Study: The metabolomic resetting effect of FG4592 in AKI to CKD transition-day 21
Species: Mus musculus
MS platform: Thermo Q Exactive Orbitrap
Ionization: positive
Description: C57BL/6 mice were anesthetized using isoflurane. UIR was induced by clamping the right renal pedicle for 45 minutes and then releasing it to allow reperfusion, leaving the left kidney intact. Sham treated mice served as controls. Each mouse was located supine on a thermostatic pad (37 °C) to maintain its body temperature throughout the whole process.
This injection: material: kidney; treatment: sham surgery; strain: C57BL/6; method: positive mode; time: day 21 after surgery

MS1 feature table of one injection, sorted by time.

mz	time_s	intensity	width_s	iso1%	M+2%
128.0	35	4.7e5	4	-	-
183.1	35	4.5e5	7	-	-
156.1	35	4.0e5	7	-	-
146.1	35	4.0e5	7	-	-
123.0	35	3.9e5	11	-	-
195.1	35	3.6e5	17	-	-
165.1	35	3.1e5	7	-	-
101.1	35	2.4e5	12	-	-
176.1	35	2.3e5	14	-	-
148.1	35	2.2e5	11	-	-
116.1	36	2.0e6	20	-	-
130.1	36	1.7e6	7	-	-
190.0	36	8.4e5	36	-	-
120.1	36	6.7e5	43	-	-
153.1	36	6.6e5	34	-	-
128.0	36	5.7e5	8	-	-
125.1	36	5.5e5	7	-	-
155.1	36	4.7e5	21	-	-
111.0	36	3.9e5	10	-	-
168.1	36	3.3e5	7	-	-
211.1	36	2.9e5	38	-	-
139.1	36	2.5e5	8	-	-
134.1	36	2.5e5	14	-	-
197.1	36	2.3e5	20	-	-
144.1	38	3.2e6	7	-	-
115.0	38	2.8e6	4	-	-
129.1	38	2.1e6	8	-	-
84.0	38	1.8e6	43	-	-
144.1	38	1.8e6	7	-	-
143.0	38	1.7e6	10	-	-
126.1	38	1.2e6	10	16	-
90.1	38	1.1e6	41	10	-
86.1	38	9.8e5	36	-	-
86.1	38	9.6e5	46	-	-
114.1	38	9.2e5	46	-	-
112.1	38	8.0e5	31	-	-
88.0	38	7.2e5	36	-	-
140.1	38	6.6e5	8	-	-
148.0	38	6.2e5	43	-	-
113.0	38	6.1e5	25	-	-
